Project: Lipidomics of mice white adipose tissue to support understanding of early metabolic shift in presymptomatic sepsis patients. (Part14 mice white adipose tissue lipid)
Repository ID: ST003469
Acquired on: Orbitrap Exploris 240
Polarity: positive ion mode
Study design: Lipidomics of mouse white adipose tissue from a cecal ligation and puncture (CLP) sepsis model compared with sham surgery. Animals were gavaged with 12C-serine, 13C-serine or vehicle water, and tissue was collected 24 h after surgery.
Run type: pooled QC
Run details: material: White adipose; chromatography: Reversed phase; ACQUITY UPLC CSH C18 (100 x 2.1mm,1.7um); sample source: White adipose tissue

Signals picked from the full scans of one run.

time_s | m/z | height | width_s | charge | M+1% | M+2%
125 | 270.315 | 1.1e6 | 4 | - | - | -
125 | 388.394 | 8.0e5 | 48 | - | - | -
126 | 597.116 | 4.0e6 | 5 | 1 | 47 | 36
126 | 524.097 | 1.7e6 | 5 | 1 | 55 | -
126 | 614.143 | 6.3e6 | 6 | 1 | 61 | -
126 | 480.157 | 1.9e6 | 7 | 1 | 40 | 26
126 | 568.157 | 1.0e6 | 3 | 1 | 42 | -
127 | 528.426 | 1.8e6 | 4 | 1 | 40 | -
127 | 477.319 | 7.5e5 | 4 | - | - | -
128 | 472.363 | 1.6e6 | 5 | - | - | -
128 | 201.112 | 9.2e5 | 5 | - | - | -
128 | 714.605 | 2.1e6 | 2 | 1 | 45 | -
128 | 690.141 | 1.9e6 | 3 | 1 | 64 | 38
128 | 892.440 | 1.2e6 | 2 | 1 | 44 | -
128 | 742.637 | 1.0e6 | 3 | - | - | -
129 | 632.152 | 1.1e6 | 6 | - | - | -
130 | 685.578 | 3.0e6 | 5 | - | - | -
130 | 683.543 | 1.2e6 | 3 | - | - | -
130 | 415.237 | 5.2e6 | 5 | 1 | 19 | -
130 | 515.396 | 4.0e6 | 3 | 2 | 56 | -
130 | 707.503 | 3.0e6 | 6 | 1 | 48 | 15
130 | 713.512 | 2.9e6 | 3 | 1 | 38 | 12
130 | 714.473 | 1.7e6 | 5 | 1 | 44 | -
130 | 693.536 | 1.4e6 | 6 | 1 | 23 | -
130 | 735.486 | 1.2e6 | 3 | 1 | 35 | 36
130 | 685.520 | 1.2e6 | 4 | 1 | 24 | -
130 | 762.504 | 1.0e6 | 3 | 1 | 32 | -
130 | 1037.772 | 9.7e5 | 3 | 1 | 48 | -
130 | 797.475 | 8.2e5 | 5 | 1 | 38 | -
130 | 669.156 | 8.2e5 | 5 | - | - | -
130 | 706.506 | 7.1e5 | 6 | - | - | -
130 | 680.535 | 5.8e5 | 3 | - | - | -
130 | 712.514 | 5.8e5 | 4 | - | - | -
131 | 313.274 | 2.0e6 | 4 | 1 | 19 | -
131 | 331.284 | 1.5e6 | 4 | 1 | 22 | -
131 | 373.081 | 1.3e6 | 8 | 1 | 32 | -
131 | 431.087 | 6.5e5 | 5 | - | - | -
131 | 670.156 | 5.8e5 | 4 | - | - | -
132 | 447.099 | 6.3e6 | 4 | 1 | 36 | 24
132 | 429.089 | 2.1e6 | 5 | - | - | -
132 | 430.089 | 1.0e6 | 4 | - | - | -
132 | 241.074 | 8.9e5 | 4 | - | - | -
132 | 712.590 | 7.7e5 | 5 | 1 | 62 | -
132 | 690.533 | 2.9e6 | 6 | - | - | -
132 | 717.546 | 1.5e6 | 5 | 1 | 45 | -
132 | 630.174 | 9.3e5 | 5 | 1 | 52 | -
132 | 483.225 | 8.0e5 | 7 | - | - | -
133 | 598.116 | 2.1e6 | 4 | - | - | -
133 | 472.363 | 1.6e6 | 4 | 1 | 32 | -
133 | 599.114 | 1.4e6 | 5 | - | - | -
133 | 533.280 | 8.4e5 | 4 | 1 | 41 | -
133 | 616.142 | 2.6e6 | 4 | 1 | 36 | 15
133 | 408.308 | 1.1e6 | 4 | 1 | 20 | -
133 | 201.112 | 9.5e5 | 4 | - | - | -
133 | 528.427 | 9.2e5 | 4 | 1 | 40 | -
133 | 581.105 | 5.7e5 | 5 | - | - | -
134 | 228.196 | 1.6e6 | 3 | - | - | -
134 | 431.384 | 7.8e5 | 5 | 1 | 38 | -
134 | 459.415 | 7.3e5 | 4 | 1 | 39 | -
135 | 448.185 | 6.0e6 | 4 | 1 | 41 | 25
135 | 476.217 | 4.8e6 | 4 | 1 | 34 | 22
135 | 505.087 | 3.1e6 | 10 | 1 | 48 | 33
135 | 375.095 | 2.1e6 | 4 | - | - | -
135 | 431.159 | 1.3e6 | 4 | 1 | 30 | -
135 | 490.232 | 6.8e5 | 5 | - | - | -
136 | 711.070 | 6.6e5 | 4 | 1 | 51 | 69
136 | 746.203 | 6.3e5 | 4 | 1 | 65 | 56
137 | 732.187 | 9.8e5 | 4 | 1 | 64 | 52
137 | 595.137 | 6.0e5 | 8 | - | - | -
137 | 718.172 | 2.4e6 | 5 | 1 | 66 | 57
137 | 561.053 | 1.1e6 | 5 | 1 | 45 | 46
137 | 582.172 | 1.0e6 | 5 | 1 | 56 | -
137 | 545.079 | 8.1e5 | 5 | 1 | 55 | -
137 | 521.117 | 8.1e5 | 4 | 1 | 54 | -
137 | 489.055 | 6.3e5 | 8 | 1 | 35 | -
138 | 568.155 | 5.7e6 | 4 | 1 | 48 | 30
139 | 224.128 | 8.9e5 | 48 | - | - | -
139 | 445.120 | 3.3e6 | 5 | 1 | 44 | -
139 | 494.173 | 1.0e6 | 4 | 1 | 51 | 23
140 | 900.499 | 7.1e5 | 3 | 1 | 60 | -
141 | 463.131 | 3.6e6 | 7 | 1 | 43 | -
141 | 480.157 | 3.4e6 | 5 | 1 | 40 | 24
141 | 424.415 | 1.8e6 | 4 | 1 | 31 | -
141 | 547.083 | 1.5e6 | 4 | 1 | 42 | 29
141 | 760.255 | 7.4e5 | 7 | 1 | 68 | 52
142 | 704.193 | 5.7e6 | 5 | 1 | 66 | 48
142 | 669.156 | 1.0e6 | 5 | 1 | 51 | 41
142 | 687.166 | 8.3e5 | 5 | 1 | 68 | 54
142 | 415.037 | 7.7e5 | 10 | 1 | 34 | 22
142 | 630.173 | 6.9e5 | 7 | 1 | 58 | 34
142 | 732.224 | 5.7e5 | 4 | - | - | -
143 | 449.152 | 2.3e6 | 4 | 1 | 21 | -
143 | 214.918 | 2.1e6 | 4 | - | - | -
143 | 764.426 | 1.3e6 | 4 | 1 | 42 | 12
143 | 210.110 | 1.2e6 | 4 | 1 | 12 | -
143 | 371.240 | 1.1e6 | 5 | 1 | 17 | -
143 | 943.715 | 1.1e6 | 3 | 1 | 54 | 18
143 | 750.374 | 1.0e6 | 4 | 1 | 77 | 30
143 | 232.928 | 8.3e5 | 4 | - | - | -
143 | 530.191 | 6.9e5 | 4 | 1 | 31 | -
143 | 337.167 | 6.8e5 | 5 | - | - | -
144 | 597.116 | 3.5e6 | 5 | 1 | 60 | 40
144 | 683.387 | 1.9e6 | 4 | 1 | 46 | 21
144 | 579.106 | 1.9e6 | 6 | - | - | -
144 | 466.426 | 1.9e6 | 4 | 1 | 34 | -
144 | 394.217 | 1.6e6 | 5 | 1 | 26 | -
144 | 465.126 | 1.5e6 | 6 | 1 | 27 | 50
144 | 984.609 | 1.3e6 | 4 | 1 | 67 | 22
144 | 580.106 | 1.2e6 | 6 | - | - | -
144 | 387.182 | 9.8e5 | 4 | 1 | 27 | -
144 | 319.194 | 9.7e5 | 4 | 1 | 23 | -
144 | 667.410 | 8.1e5 | 3 | 1 | 55 | -
144 | 699.360 | 7.7e5 | 3 | 1 | 47 | 74
144 | 451.185 | 7.6e5 | 3 | 1 | 28 | -
144 | 255.944 | 7.4e5 | 3 | - | - | -
144 | 758.409 | 7.1e5 | 4 | 1 | 50 | -
144 | 467.163 | 6.2e5 | 4 | - | - | -
144 | 969.731 | 7.6e5 | 4 | 1 | 51 | 21
144 | 750.107 | 6.6e5 | 3 | - | - | -
145 | 408.308 | 1.3e6 | 3 | 1 | 23 | -
145 | 655.104 | 1.1e6 | 4 | 1 | 54 | 48
145 | 581.104 | 7.2e5 | 6 | 1 | 40 | 19
145 | 711.070 | 7.2e5 | 5 | 1 | 66 | 64
145 | 266.173 | 5.9e5 | 3 | - | - | -
146 | 299.062 | 2.8e6 | 5 | - | - | -
146 | 718.172 | 2.6e6 | 4 | 1 | 58 | 50
146 | 357.049 | 2.0e6 | 4 | 1 | 25 | 16
146 | 424.283 | 1.6e6 | 3 | 1 | 24 | -
146 | 228.196 | 1.2e6 | 4 | - | - | -
146 | 250.178 | 8.5e5 | 3 | - | - | -
146 | 359.028 | 7.6e5 | 4 | 1 | 25 | -
146 | 281.051 | 7.6e5 | 5 | 1 | 22 | -
146 | 747.204 | 7.5e5 | 4 | 1 | 55 | 32
146 | 489.146 | 7.4e5 | 4 | 1 | 46 | 34
146 | 241.074 | 7.4e5 | 3 | - | - | -
146 | 582.207 | 7.1e6 | 5 | 1 | 53 | 36
146 | 746.203 | 9.7e5 | 5 | - | - | -
146 | 431.384 | 8.9e5 | 3 | 1 | 20 | -
146 | 459.416 | 7.6e5 | 5 | 1 | 27 | -
146 | 298.082 | 6.2e5 | 5 | - | - | -
146 | 610.239 | 6.0e5 | 4 | 1 | 58 | -
147 | 596.223 | 2.3e6 | 5 | 1 | 51 | 39
147 | 559.132 | 1.3e6 | 5 | 1 | 52 | 37
147 | 575.105 | 1.0e6 | 5 | 1 | 51 | 51
148 | 484.436 | 1.3e6 | 4 | 1 | 32 | -
150 | 706.192 | 1.4e6 | 6 | - | - | -
152 | 421.195 | 6.1e5 | 4 | 1 | 27 | -
153 | 597.116 | 3.3e6 | 5 | 1 | 55 | 38
154 | 614.143 | 4.4e6 | 5 | 1 | 56 | 40
154 | 642.174 | 8.9e5 | 5 | 1 | 57 | 37
154 | 534.355 | 6.5e5 | 5 | 1 | 36 | 7
156 | 469.081 | 4.9e6 | 5 | 1 | 38 | 25
156 | 429.089 | 5.9e6 | 5 | 1 | 35 | 20
156 | 464.126 | 4.0e6 | 5 | 1 | 44 | 25
156 | 547.402 | 1.9e6 | 4 | 1 | 33 | 7
156 | 485.055 | 1.5e6 | 5 | 1 | 42 | 38
156 | 474.313 | 9.2e5 | 4 | 1 | 27 | -
156 | 431.068 | 8.1e5 | 7 | 1 | 36 | 25
159 | 461.115 | 6.2e5 | 3 | 1 | 40 | 19
160 | 519.139 | 3.5e6 | 5 | 1 | 49 | 29
160 | 410.399 | 2.1e6 | 4 | 1 | 30 | 5
160 | 704.193 | 1.9e6 | 6 | - | - | -
160 | 706.192 | 8.6e5 | 6 | 1 | 38 | 19
161 | 690.140 | 2.1e6 | 5 | 1 | 63 | 50
161 | 328.321 | 1.0e6 | 5 | 1 | 21 | -
164 | 456.405 | 1.2e6 | 6 | 1 | 31 | 5
164 | 530.376 | 9.0e5 | 4 | 1 | 38 | 7
165 | 614.179 | 6.0e5 | 4 | 1 | 54 | 43
166 | 499.376 | 9.0e5 | 5 | 1 | 36 | 8
167 | 582.207 | 2.7e6 | 5 | 1 | 49 | 33
168 | 519.139 | 3.0e6 | 6 | - | - | -
168 | 521.137 | 9.4e5 | 6 | 1 | 37 | 15
168 | 575.105 | 7.1e5 | 5 | 1 | 47 | 37
169 | 559.131 | 8.3e5 | 5 | 1 | 50 | 32
171 | 614.143 | 1.5e6 | 4 | 1 | 59 | -
171 | 704.192 | 1.3e6 | 5 | - | - | -
171 | 706.192 | 6.0e5 | 5 | 1 | 50 | -
174 | 642.210 | 5.1e6 | 7 | - | - | -
174 | 686.256 | 2.7e6 | 8 | - | - | -
175 | 643.210 | 4.1e6 | 6 | - | - | -
175 | 359.028 | 6.3e6 | 5 | - | - | -
175 | 248.059 | 5.8e6 | 4 | - | - | -
175 | 227.022 | 5.0e6 | 6 | - | - | -
175 | 577.126 | 4.1e6 | 5 | - | - | -
175 | 281.052 | 3.8e6 | 7 | - | - | -
175 | 286.009 | 2.3e6 | 5 | - | - | -
176 | 268.978 | 5.8e6 | 6 | - | - | -
176 | 655.206 | 3.7e6 | 6 | - | - | -
176 | 315.093 | 3.6e6 | 6 | - | - | -
177 | 207.033 | 5.5e6 | 5 | - | - | -
177 | 375.096 | 5.0e6 | 6 | - | - | -
177 | 227.450 | 3.4e6 | 7 | - | - | -
177 | 308.025 | 2.3e6 | 7 | - | - | -
177 | 616.166 | 4.1e6 | 6 | - | - | -
178 | 684.258 | 5.7e6 | 8 | 1 | 59 | -
179 | 652.124 | 3.6e6 | 8 | - | - | -
180 | 729.123 | 1.2e6 | 3 | - | - | -
181 | 764.159 | 2.6e6 | 5 | 1 | 65 | 61
181 | 747.592 | 6.7e6 | 3 | 1 | 46 | -
181 | 763.567 | 2.4e6 | 3 | - | - | -
